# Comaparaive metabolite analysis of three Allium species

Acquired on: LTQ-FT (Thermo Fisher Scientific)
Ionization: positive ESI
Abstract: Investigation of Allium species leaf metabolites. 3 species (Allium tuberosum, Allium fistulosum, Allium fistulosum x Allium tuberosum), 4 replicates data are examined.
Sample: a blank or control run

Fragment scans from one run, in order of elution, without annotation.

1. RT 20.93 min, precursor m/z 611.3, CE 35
195.1 15
196.1 6
236.2 5
365.3 6
366.2 13
368.2 5
369.2 10
397.2 41
398.2 100
399.2 17
436.3 8
437.2 13
448.3 44
449.2 98
450.2 19
578.2 33
579.3 7
593.3 5

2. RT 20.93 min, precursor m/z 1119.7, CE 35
1110.0 100

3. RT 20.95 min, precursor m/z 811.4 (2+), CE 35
666.1 14
679.9 33
680.6 27
722.7 12
728.1 4
736.6 100
737.5 18
788.1 19
789.0 5
793.2 7
801.7 5
994.4 4
1065.5 9
1066.5 5
1164.6 19
1165.6 10
1221.5 6
1222.6 4

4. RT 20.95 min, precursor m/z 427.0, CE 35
278.1 8
383.0 5
395.1 5
410.9 100
412.0 13

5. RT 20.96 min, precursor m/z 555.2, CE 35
356.2 12
371.0 49
372.0 100
388.0 13
469.6 12
508.9 11
512.0 11
513.8 18
520.1 16
531.5 15
533.1 20
534.3 11
536.1 11
536.9 28
538.5 15
539.8 12
542.8 13
548.5 20

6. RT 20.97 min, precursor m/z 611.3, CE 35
195.1 14
196.1 8
236.2 8
237.2 4
365.3 6
366.2 13
368.2 5
369.2 11
397.2 50
398.2 93
399.2 15
436.2 6
437.1 12
448.2 43
449.2 100
450.2 22
578.3 31
579.2 11

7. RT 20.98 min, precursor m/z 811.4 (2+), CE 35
665.8 16
666.6 14
680.1 85
681.1 24
722.7 26
723.5 7
736.3 100
737.1 99
737.9 8
788.2 34
788.9 9
793.6 15
802.0 7
1065.5 11
1164.5 30
1165.6 18
1221.6 10
1222.6 7

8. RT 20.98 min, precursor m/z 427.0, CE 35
278.1 10
382.9 7
394.9 7
409.0 7
411.0 100
412.0 19

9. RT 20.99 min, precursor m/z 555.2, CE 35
356.2 29
371.0 60
372.1 100
392.3 8
457.8 13
491.6 18
497.4 17
504.2 14
506.0 11
508.8 44
511.8 15
513.6 14
519.8 19
522.8 10
536.9 70
538.1 22
540.0 16
543.1 23

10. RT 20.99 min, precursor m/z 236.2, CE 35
86.1 38
87.1 23
151.1 8
166.1 100

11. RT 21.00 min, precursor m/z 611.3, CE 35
195.1 12
196.2 7
236.1 6
365.2 6
366.2 12
368.2 5
369.2 9
397.2 48
398.2 100
399.3 19
436.2 10
437.2 14
448.1 40
449.2 94
450.3 22
578.2 32
579.3 10
593.3 5

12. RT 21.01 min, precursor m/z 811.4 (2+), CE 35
666.1 14
680.1 54
681.1 7
722.4 7
723.1 7
727.8 5
736.6 100
737.5 18
787.8 10
788.6 15
793.3 7
802.1 4
1065.5 9
1066.5 4
1164.6 15
1165.6 11
1221.6 7
1222.6 5

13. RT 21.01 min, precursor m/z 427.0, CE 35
278.2 10
409.2 5
410.3 10
411.0 100
412.1 20

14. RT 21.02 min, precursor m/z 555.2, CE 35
356.1 29
370.9 53
372.0 100
408.7 18
412.2 13
438.7 16
458.5 16
508.9 40
512.2 18
513.9 21
519.0 20
520.0 29
527.2 20
532.7 24
536.4 36
537.1 47
538.4 29
539.6 36

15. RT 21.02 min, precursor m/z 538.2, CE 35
211.2 4
281.3 9
282.2 10
425.9 8
446.0 10
461.9 6
466.1 5
469.9 11
471.6 5
472.2 6
491.2 5
492.1 10
504.6 5
515.9 6
519.9 100
520.9 14
521.8 16
522.7 7

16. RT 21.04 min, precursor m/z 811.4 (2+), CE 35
665.8 11
666.5 10
679.8 34
680.5 48
722.7 29
727.8 6
736.4 100
737.1 85
788.1 21
793.2 11
793.9 6
801.8 8
1065.4 9
1066.5 7
1164.5 22
1165.5 15
1166.6 6
1221.6 9

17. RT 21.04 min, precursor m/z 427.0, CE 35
278.1 9
395.0 7
409.2 4
411.0 100
412.0 17

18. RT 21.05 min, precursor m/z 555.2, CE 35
355.0 19
356.0 18
371.0 43
372.0 100
389.2 17
427.7 16
462.3 11
467.4 10
480.7 11
508.8 24
513.9 18
519.9 21
526.7 13
537.1 53
540.0 25
541.0 17
543.2 45
548.7 66

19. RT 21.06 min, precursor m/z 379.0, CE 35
310.0 36
310.9 100

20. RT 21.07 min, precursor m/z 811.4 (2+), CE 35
665.8 8
666.6 7
680.1 49
681.1 9
722.4 7
723.1 8
736.6 100
737.5 17
787.8 9
788.6 11
793.2 6
801.6 6
1065.6 7
1066.5 5
1164.6 19
1165.6 9
1221.6 6
1222.5 5

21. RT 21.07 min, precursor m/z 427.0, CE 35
278.1 12
383.0 4
394.9 7
411.0 100
412.0 15

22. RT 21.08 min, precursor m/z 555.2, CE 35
355.9 26
371.0 55
372.1 100
419.4 13
467.0 11
508.9 38
511.9 25
519.6 30
526.5 12
527.9 17
531.6 10
537.0 41
538.6 11
539.8 36
540.7 14
542.8 36
547.6 12
548.7 27

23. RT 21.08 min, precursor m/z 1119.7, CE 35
914.1 42
995.1 24
1043.5 100
1078.4 71
1104.1 14

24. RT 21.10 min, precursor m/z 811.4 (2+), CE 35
666.1 19
679.8 37
680.5 38
722.6 16
728.1 8
736.4 74
737.0 100
737.9 9
788.1 23
789.0 8
793.0 9
793.8 9
801.7 8
1065.5 8
1164.5 25
1165.6 14
1221.6 8
1222.6 6

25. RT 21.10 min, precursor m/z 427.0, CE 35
278.1 11
395.1 6
409.0 4
410.9 100
412.0 19

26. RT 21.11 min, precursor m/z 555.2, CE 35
356.1 20
370.9 52
372.1 100
427.6 20
439.0 13
474.4 13
508.7 33
519.4 11
526.7 18
533.1 15
534.9 14
536.4 33
537.4 34
538.8 27
539.9 28
540.9 14
543.5 16
548.6 37

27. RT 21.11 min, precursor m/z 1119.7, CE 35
828.3 31
855.5 100
987.8 15
1026.4 7
1042.9 34

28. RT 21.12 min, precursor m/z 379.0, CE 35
310.0 39
311.0 100

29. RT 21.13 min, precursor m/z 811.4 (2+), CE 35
666.1 12
680.1 47
681.0 12
722.6 13
727.6 4
736.6 100
737.5 21
788.2 21
789.0 4
793.2 8
801.8 7
1065.5 8
1066.6 4
1164.6 17
1165.6 9
1221.5 7
1222.6 5

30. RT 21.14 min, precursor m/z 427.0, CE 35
278.2 10
395.0 6
408.8 5
411.0 100
412.0 12

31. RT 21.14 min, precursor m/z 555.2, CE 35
356.2 12
370.9 42
371.9 100
468.6 8
495.1 8
508.8 13
509.9 8
514.0 12
518.8 9
519.8 10
524.7 13
531.2 9
535.1 18
536.9 22
537.5 38
538.3 8
539.5 23
543.1 8

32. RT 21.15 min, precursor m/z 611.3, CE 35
195.1 13
196.1 6
236.1 6
365.3 6
366.3 9
369.2 8
397.3 38
398.3 100
399.3 16
436.3 7
437.2 11
448.2 42
449.2 83
450.3 17
578.3 30
579.3 8
593.3 5

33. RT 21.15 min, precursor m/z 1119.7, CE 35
836.6 57
1073.8 51
1082.6 87
1084.2 100

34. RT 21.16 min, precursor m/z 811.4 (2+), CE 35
665.8 6
666.5 9
680.1 48
681.1 9
722.3 4
723.1 10
736.6 100
737.5 17
787.9 14
788.6 12
793.6 7
801.7 5
1065.4 6
1164.5 14
1165.5 10
1166.5 4
1221.6 6
1222.5 5

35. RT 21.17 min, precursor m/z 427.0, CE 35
278.1 8
382.9 4
395.0 8
411.0 100
412.0 23

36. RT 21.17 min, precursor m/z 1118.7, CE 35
518.3 24
783.9 32
941.6 22
987.4 84
990.6 100
1057.5 41
1101.1 54

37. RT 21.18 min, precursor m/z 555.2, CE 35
356.1 33
371.2 43
372.0 100
427.4 22
458.6 46
462.1 19
467.0 40
509.0 53
514.0 38
519.3 30
528.7 32
533.4 30
534.8 19
537.1 89
538.2 32
539.8 36
542.8 44
548.6 23

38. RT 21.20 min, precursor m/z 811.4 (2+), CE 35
666.1 13
680.1 44
681.1 6
722.7 11
736.6 100
737.5 16
788.1 16
793.1 7
793.9 4
802.0 6
1065.5 7
1066.4 5
1164.6 15
1165.6 9
1221.6 7
1222.6 4

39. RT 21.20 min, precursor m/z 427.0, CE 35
278.2 10
279.2 4
395.0 4
411.0 100
412.0 18

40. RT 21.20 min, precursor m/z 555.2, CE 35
356.1 17
371.0 94
372.0 100
426.6 15
467.3 21
492.0 15
495.9 16
498.4 28
508.9 53
519.0 15
519.9 20
523.9 24
536.5 32
537.4 59
538.5 16
539.9 48
542.5 22
543.4 18

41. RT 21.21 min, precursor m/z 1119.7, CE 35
829.9 100
948.2 27
988.3 55

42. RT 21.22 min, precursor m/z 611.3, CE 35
195.2 12
196.2 7
236.2 5
237.2 5
366.2 13
368.2 6
369.2 9
397.2 39
398.2 97
399.3 28
436.1 9
437.1 9
448.2 40
449.2 100
450.3 22
578.2 30
579.3 12
593.3 5

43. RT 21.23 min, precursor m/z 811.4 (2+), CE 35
665.8 7
666.6 7
680.1 47
681.0 11
722.4 5
723.1 9
736.6 100
737.5 19
788.1 20
789.0 4
793.3 8
801.6 6
994.5 4
1065.4 7
1164.6 17
1165.6 10
1221.5 7
1222.6 5

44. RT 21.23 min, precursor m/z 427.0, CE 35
278.0 6
395.0 7
410.9 100
411.9 12

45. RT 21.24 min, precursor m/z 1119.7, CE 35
505.7 17
887.9 13
1055.5 9
1075.1 88
1104.3 16
1105.6 100

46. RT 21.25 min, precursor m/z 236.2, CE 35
86.1 44
87.2 21
151.2 8
166.2 100

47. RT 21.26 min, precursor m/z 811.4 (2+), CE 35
666.1 12
679.8 26
680.4 20
681.0 11
722.4 6
723.1 7
727.7 4
736.6 100
737.5 22
788.1 17
793.3 9
801.7 6
1065.5 7
1164.5 15
1165.5 9
1221.5 7

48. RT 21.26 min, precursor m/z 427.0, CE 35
278.2 9
394.9 5
411.0 100
412.0 16

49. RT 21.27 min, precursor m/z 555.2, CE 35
333.6 18
355.2 14
356.0 27
371.1 49
372.0 100
461.0 13
508.7 26
512.0 21
513.7 26
519.8 38
520.7 14
525.6 17
527.7 13
534.6 14
536.8 40
538.1 49
539.3 26
542.8 16

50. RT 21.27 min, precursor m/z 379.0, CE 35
310.0 37
310.9 100

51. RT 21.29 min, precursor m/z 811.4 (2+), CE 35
666.1 13
679.9 30
680.6 26
722.5 11
736.6 100
737.5 22
788.1 16
789.0 4
793.6 10
801.7 8
1065.5 8
1066.6 5
1164.6 16
1165.6 9
1166.6 4
1221.6 6
1222.6 5

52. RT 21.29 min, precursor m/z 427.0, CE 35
278.1 8
395.0 6
411.0 100
411.9 15

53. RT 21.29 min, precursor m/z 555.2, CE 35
356.1 13
370.9 34
371.9 100
430.4 12
467.4 34
509.0 15
513.6 15
519.9 25
526.7 16
527.6 11
534.3 27
536.4 46
537.2 31
538.3 12
539.7 21
540.7 11
542.7 37
548.5 21

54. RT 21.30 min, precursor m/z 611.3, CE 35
195.1 13
196.2 5
236.1 6
365.3 6
366.2 11
367.1 5
368.1 7
369.2 9
397.2 40
398.2 95
399.3 22
436.3 7
437.2 12
448.3 48
449.2 100
450.2 24
578.3 27
579.4 10

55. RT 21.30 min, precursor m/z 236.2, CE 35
86.1 44
87.2 20
151.1 8
166.1 100

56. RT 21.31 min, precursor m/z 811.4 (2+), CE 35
665.8 8
666.5 8
680.1 48
681.0 9
722.3 6
723.1 7
727.7 5
736.6 100
737.5 20
788.1 22
789.1 4
793.2 8
801.8 6
1065.4 6
1164.6 17
1165.6 10
1221.5 7
1222.5 5

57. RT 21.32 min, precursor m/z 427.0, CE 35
278.2 7
395.0 4
410.9 100
412.0 20

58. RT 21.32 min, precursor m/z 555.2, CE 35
371.1 45
372.1 100
461.7 24
467.5 18
509.1 41
511.8 22
519.6 47
520.6 26
532.6 17
534.2 18
536.3 37
537.1 59
538.0 46
540.0 25
540.6 20
542.8 48
543.4 17
548.7 40

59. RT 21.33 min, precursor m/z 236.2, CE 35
86.1 38
87.1 21
151.1 9
166.1 100

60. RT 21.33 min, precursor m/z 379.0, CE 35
310.1 35
311.0 100

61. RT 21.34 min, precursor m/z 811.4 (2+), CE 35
666.1 12
680.1 46
681.0 8
722.6 11
736.6 100
737.5 15
788.1 16
789.1 5
793.3 8
801.7 7
1065.6 8
1164.6 15
1165.5 10
1221.6 5
1222.6 6

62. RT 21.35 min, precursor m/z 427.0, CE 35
278.2 11
382.6 5
411.0 100
412.0 22

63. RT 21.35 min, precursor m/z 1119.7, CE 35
373.1 54
1075.1 90
1101.3 100
1107.0 84
1113.0 50

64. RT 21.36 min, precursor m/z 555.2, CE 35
356.1 11
370.9 33
371.9 100
508.9 28
513.9 19
519.7 28
523.1 11
525.2 14
531.8 14
533.3 27
534.7 18
536.3 16
537.1 47
538.1 47
539.9 47
540.9 22
542.9 46
548.4 18

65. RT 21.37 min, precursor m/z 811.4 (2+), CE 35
665.8 6
666.6 8
680.1 52
680.9 10
722.4 8
723.1 4
736.6 100
737.5 18
788.1 18
789.0 6
793.2 5
801.8 7
994.5 4
1065.4 7
1066.6 6
1164.5 16
1165.5 10
1221.5 7

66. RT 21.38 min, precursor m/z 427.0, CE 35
278.2 9
395.0 6
411.0 100
412.0 13

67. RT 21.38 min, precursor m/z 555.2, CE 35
371.2 94
372.1 100
439.1 15
462.0 28
467.3 26
506.4 14
508.7 47
509.6 15
512.0 18
519.7 27
528.8 23
531.3 24
536.1 29
537.2 32
538.7 24
542.8 23
544.0 16
548.4 47

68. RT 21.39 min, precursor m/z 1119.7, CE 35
673.0 100
906.9 82
923.6 18

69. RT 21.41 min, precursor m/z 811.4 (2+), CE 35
665.8 7
666.5 6
680.1 50
681.0 10
722.7 14
727.7 4
736.6 100
737.5 18
788.1 18
789.0 4
793.2 5
801.7 6
1065.5 6
1164.6 15
1165.5 9
1221.5 8
1222.6 5

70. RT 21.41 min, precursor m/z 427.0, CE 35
278.2 7
395.0 10
410.9 100
411.9 12

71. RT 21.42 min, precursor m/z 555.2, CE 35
355.0 13
371.1 63
372.0 100
434.4 13
452.1 20
467.2 14
508.7 17
511.2 23
518.4 12
519.9 17
522.5 16
531.3 17
537.0 76
537.9 38
540.1 34
542.0 21
542.9 13
548.0 14

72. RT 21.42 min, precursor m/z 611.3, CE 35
195.0 13
196.1 7
236.2 6
365.3 4
366.3 10
368.2 6
369.3 11
397.3 45
398.2 99
399.2 19
436.2 7
437.2 14
448.3 45
449.2 100
450.3 16
578.3 31
579.3 8
593.3 5

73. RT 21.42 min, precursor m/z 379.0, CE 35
310.0 36
311.0 100

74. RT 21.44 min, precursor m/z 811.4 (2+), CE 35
666.1 13
680.1 48
681.0 10
722.6 11
728.1 5
736.6 100
737.5 19
788.1 17
793.7 5
801.7 7
1065.5 6
1066.5 4
1164.6 17
1165.5 10
1221.6 7
1222.7 5
